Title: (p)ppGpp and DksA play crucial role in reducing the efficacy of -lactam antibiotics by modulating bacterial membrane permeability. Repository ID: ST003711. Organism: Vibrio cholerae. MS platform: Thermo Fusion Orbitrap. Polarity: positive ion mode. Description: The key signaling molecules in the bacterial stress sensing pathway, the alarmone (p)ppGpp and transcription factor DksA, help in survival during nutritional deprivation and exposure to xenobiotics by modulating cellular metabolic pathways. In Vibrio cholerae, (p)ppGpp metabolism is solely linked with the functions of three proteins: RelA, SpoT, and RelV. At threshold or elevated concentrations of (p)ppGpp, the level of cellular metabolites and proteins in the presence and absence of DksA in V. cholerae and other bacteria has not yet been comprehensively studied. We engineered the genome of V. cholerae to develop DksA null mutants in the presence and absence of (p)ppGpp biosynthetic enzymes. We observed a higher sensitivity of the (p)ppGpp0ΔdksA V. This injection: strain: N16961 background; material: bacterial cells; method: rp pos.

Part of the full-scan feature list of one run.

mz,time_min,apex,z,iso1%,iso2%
215.201,5.57,4.9e3,-,-,-
820.849,5.60,4.1e4,2,82,-
318.166,5.60,3.5e4,-,-,-
348.177,5.60,1.7e4,-,-,-
330.202,5.60,1.5e4,-,-,-
474.293,5.60,1.1e4,-,-,-
139.050,5.60,6.0e3,-,-,-
236.209,5.60,4.4e3,-,-,-
454.242,5.63,1.1e4,-,-,-
129.054,5.63,7.9e3,-,-,-
136.105,5.63,6.5e3,-,-,-
165.139,5.63,6.1e3,-,-,-
521.136,5.63,5.1e3,-,-,-
148.976,5.66,3.5e4,-,-,-
231.043,5.66,2.1e4,-,-,-
256.093,5.66,1.2e4,-,-,-
229.180,5.66,8.4e3,-,-,-
149.081,5.66,7.7e3,-,-,-
227.938,5.66,6.9e3,-,-,-
396.544,5.69,4.1e4,-,-,-
267.134,5.69,2.0e4,-,-,-
171.063,5.69,1.7e4,-,-,-
187.097,5.69,7.8e3,-,-,-
392.288,5.69,5.8e3,-,-,-
229.216,5.69,5.6e3,-,-,-
313.214,5.69,5.2e3,-,-,-
198.037,5.69,4.2e3,-,-,-
174.022,5.72,4.6e4,-,-,-
139.075,5.72,2.4e4,-,-,-
196.004,5.72,1.6e4,-,-,-
332.182,5.72,1.4e4,-,-,-
362.192,5.75,2.0e4,-,-,-
165.091,5.75,1.6e4,-,-,-
239.076,5.75,5.2e3,-,-,-
225.148,5.75,4.2e3,-,-,-
175.111,5.75,4.0e3,-,-,-
137.060,5.78,6.8e3,-,-,-
211.206,5.78,6.4e3,-,-,-
167.068,5.78,6.0e3,-,-,-
104.071,5.78,5.9e3,-,-,-
332.280,5.78,5.2e3,-,-,-
211.133,5.78,4.6e3,-,-,-
165.164,5.78,4.5e3,-,-,-
417.235,5.81,1.6e4,-,-,-
255.172,5.81,1.0e4,-,-,-
183.101,5.81,9.9e3,-,-,-
247.227,5.81,7.6e3,-,-,-
356.069,5.81,5.7e3,-,-,-
161.096,5.81,5.6e3,-,-,-
343.708,5.84,4.7e4,-,-,-
372.220,5.84,2.0e4,-,-,-
229.068,5.84,1.0e4,-,-,-
434.780,5.84,8.4e3,-,-,-
201.112,5.84,6.0e3,-,-,-
168.980,5.84,5.5e3,-,-,-
305.252,5.84,5.5e3,-,-,-
139.139,5.84,4.5e3,-,-,-
314.207,5.87,3.7e4,-,-,-
102.091,5.87,3.3e4,-,-,-
113.060,5.87,2.1e4,-,-,-
253.253,5.87,1.0e4,-,-,-
316.187,5.87,8.4e3,-,-,-
307.191,5.87,8.2e3,-,-,-
248.967,5.87,7.0e3,-,-,-
181.084,5.87,5.4e3,-,-,-
302.145,5.87,5.3e3,-,-,-
243.232,5.87,4.9e3,-,-,-
474.256,5.89,2.3e4,-,-,-
168.008,5.89,7.9e3,-,-,-
237.185,5.89,6.7e3,-,-,-
72.081,5.89,6.6e3,-,-,-
212.053,5.89,5.4e3,-,-,-
146.974,5.89,5.0e3,-,-,-
173.154,5.89,4.9e3,-,-,-
167.013,5.92,4.5e4,-,-,-
394.197,5.92,3.2e4,-,-,-
130.159,5.92,1.8e4,-,-,-
286.176,5.92,9.9e3,-,-,-
171.102,5.92,9.0e3,-,-,-
129.054,5.92,6.8e3,-,-,-
177.956,5.92,5.4e3,-,-,-
70.981,5.92,5.1e3,-,-,-
428.382,5.92,4.5e3,-,-,-
141.091,5.95,1.6e4,-,-,-
180.102,5.95,1.5e4,-,-,-
455.407,5.95,8.4e3,-,-,-
255.196,5.95,5.8e3,-,-,-
234.946,5.95,5.4e3,-,-,-
148.976,5.98,3.4e4,-,-,-
139.018,5.98,2.1e4,-,-,-
208.066,5.98,7.4e3,-,-,-
163.018,5.98,5.7e3,-,-,-
203.107,5.98,4.8e3,-,-,-
448.576,6.01,4.9e4,3,66,-
138.055,6.01,1.6e4,-,-,-
431.250,6.01,6.3e3,-,-,-
136.076,6.01,5.8e3,-,-,-
198.037,6.01,4.9e3,-,-,-
348.070,6.04,1.9e4,-,-,-
195.123,6.04,9.3e3,-,-,-
